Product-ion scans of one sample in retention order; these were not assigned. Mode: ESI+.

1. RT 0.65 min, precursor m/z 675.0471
283.0704	100
299.0443	59
261.0885	11
277.0628	7
284.0724	5

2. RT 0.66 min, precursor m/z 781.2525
283.0703	100
239.1063	40
261.0882	30
136.0619	13
348.0703	8
240.1098	6
543.1515	6

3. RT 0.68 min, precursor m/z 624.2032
261.0883	100
239.1063	20
134.0272	11
277.0622	10
136.0621	6

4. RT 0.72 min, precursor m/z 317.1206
239.1064	100
239.0140	30
169.9862	19
104.9925	15
164.9302	12
62.9823	10
118.9723	8
131.1187	7
80.9484	6
221.0048	6
159.0038	6
148.9828	5
198.9961	4

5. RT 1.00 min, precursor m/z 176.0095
116.0054	100
107.0002	72
146.0072	14
137.0018	10
97.9947	8
125.0107	7

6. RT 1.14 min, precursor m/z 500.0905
261.0885	100
262.0920	78
402.1122	37
500.0903	34
290.0612	22
315.0789	14
346.0501	9
248.8353	8
418.1469	8
224.1584	8
157.0481	8
73.9204	7
51.0762	5
51.0043	5

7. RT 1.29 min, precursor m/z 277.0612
277.0618	100
85.0286	12
163.9770	6
86.0322	4
135.8658	3
251.8709	3
146.8406	3
167.0146	3
97.9574	3

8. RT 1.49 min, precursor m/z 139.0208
79.0215	100
56.9654	41
116.0054	33
107.0001	26
86.0037	6
61.0402	5

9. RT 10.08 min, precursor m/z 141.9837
118.9676	100
86.0038	82
101.0033	66
98.0134	57
76.9986	51
87.0016	49
77.9966	32
89.0082	28
100.9569	23
95.0090	19
56.9654	15
79.0215	14
141.9838	13
59.9308	12
109.0197	11
110.0177	9
80.0029	8
96.0068	7

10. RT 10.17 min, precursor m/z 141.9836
118.9675	100
86.0038	77
101.0033	55
76.9986	51
87.0017	49
98.0136	40
89.0085	31
77.9967	27
100.9570	23
56.9656	15
59.9311	14
109.0199	13
95.0093	11
67.9935	10
107.0180	9
141.9836	9
110.0181	7
79.0219	7

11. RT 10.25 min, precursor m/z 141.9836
118.9676	100
86.0038	59
101.0034	47
98.0135	47
87.0017	44
76.9986	41
89.0084	30
77.9965	27
100.9570	25
59.9308	15
95.0091	13
141.9836	13
96.0068	11
56.9653	10
109.0194	10
79.0215	9
100.0144	7
110.0178	6

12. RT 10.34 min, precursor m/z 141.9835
118.9675	100
86.0038	52
98.0135	42
101.0033	42
76.9985	33
87.0016	30
100.9571	27
89.0084	23
77.9967	19
59.9308	16
95.0089	14
109.0197	13
141.9833	12
56.9654	8
107.0185	7
79.0214	6
110.0179	6
96.0068	5

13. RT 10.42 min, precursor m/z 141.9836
118.9675	100
86.0038	52
101.0033	47
98.0134	38
87.0017	35
76.9986	35
77.9965	24
100.9569	23
89.0083	18
59.9308	13
141.9837	10
95.0085	9
109.0200	8
68.9912	8
110.0169	7
79.0213	6
100.0144	6
56.9654	5

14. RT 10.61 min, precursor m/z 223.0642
223.0644	100
140.9618	77
158.9730	35
176.9808	34
199.9970	29
112.9670	28
96.9720	16
209.0111	16
149.0237	15
207.0333	11
181.9865	10
117.9462	9
197.7802	8
52.0684	5

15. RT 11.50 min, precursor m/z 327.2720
95.0161	100
77.0057	44
327.2724	38
118.0320	13
309.2616	4

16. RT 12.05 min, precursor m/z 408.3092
81.0188	100
250.1781	93
94.0265	37
221.1753	27
266.1730	26
178.1204	17
164.1047	16
206.1518	15
150.0892	14
192.1361	12
136.0735	11
236.1624	11
108.0421	9
122.0577	8
248.1623	8
220.1672	4

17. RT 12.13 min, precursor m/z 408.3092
81.0188	100
250.1781	87
94.0265	36
221.1755	32
236.1629	20
164.1047	17
206.1515	16
178.1206	15
266.1733	15
150.0891	14
192.1361	12
108.0422	10
136.0735	9
122.0577	6
220.1672	6
248.1624	5

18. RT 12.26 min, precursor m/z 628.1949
355.0704	100
73.0471	56
223.0641	55
285.0105	55
91.0577	50
299.0622	31
371.1011	30
225.0435	26
359.0303	14
268.9786	12
281.0510	11
149.0450	9
91.8896	6
373.0802	6
341.0182	6
297.0823	5
114.0736	5
263.8394	5

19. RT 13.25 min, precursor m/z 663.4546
495.2669	100
439.2041	75
383.1414	71
551.3297	47
57.0705	45
327.0783	38
607.3932	25
147.1169	6
55.0297	5
663.4554	4
193.8801	4
91.8905	4
592.7349	4

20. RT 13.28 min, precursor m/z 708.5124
495.2664	100
439.2040	65
551.3290	46
383.1418	44
607.3931	32
57.0705	32
327.0794	16
663.4579	13

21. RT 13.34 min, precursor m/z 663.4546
495.2658	100
439.2036	73
383.1419	62
327.0782	46
57.0704	43
551.3303	40
607.3910	14
147.1169	6
55.0297	5
307.1090	5
119.9195	5
91.8902	5
304.3354	4
123.8909	4

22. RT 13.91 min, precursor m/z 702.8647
226.9518	100
158.9643	56
90.9768	52
362.9279	11

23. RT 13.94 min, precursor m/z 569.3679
569.3677	100
158.9644	12
91.8892	12
226.9522	10
90.9769	10
228.9561	6
395.8517	5
395.9047	5
119.8620	4
160.9692	4
222.8710	4
62.0859	4
74.0320	4
90.9887	4

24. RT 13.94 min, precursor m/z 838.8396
226.9518	100
158.9643	58
90.9768	41
362.9264	13
430.9136	6

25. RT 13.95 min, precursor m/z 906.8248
226.9517	100
158.9643	55
90.9768	34
362.9287	14
91.8878	6
430.9134	6

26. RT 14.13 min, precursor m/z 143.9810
79.0182	100
70.0130	75
88.0233	16
91.0280	15
56.9654	14
61.0078	10
80.0161	7
82.0228	7
71.0109	5

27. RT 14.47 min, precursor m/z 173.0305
150.0143	100
122.0194	57
132.0037	52
131.9299	13
149.9406	12
99.0034	8
113.9639	7
90.9033	6
104.0088	5
173.0305	5

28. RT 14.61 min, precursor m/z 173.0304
150.0143	100
122.0193	54
132.0037	48
131.9300	10
99.0033	9
149.9405	9
113.9638	8
104.0087	4

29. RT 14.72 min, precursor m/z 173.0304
150.0144	100
122.0194	57
132.0037	51
131.9299	9
113.9639	9
99.0034	9
149.9405	8
104.0087	6
90.9032	4

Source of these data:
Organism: Mus musculus
Acquired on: Q Exactive
Preparation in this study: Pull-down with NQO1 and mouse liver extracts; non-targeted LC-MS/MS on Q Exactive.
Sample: material: liver extract
Study: Functional Metabolomics - NQO1 substrate screen
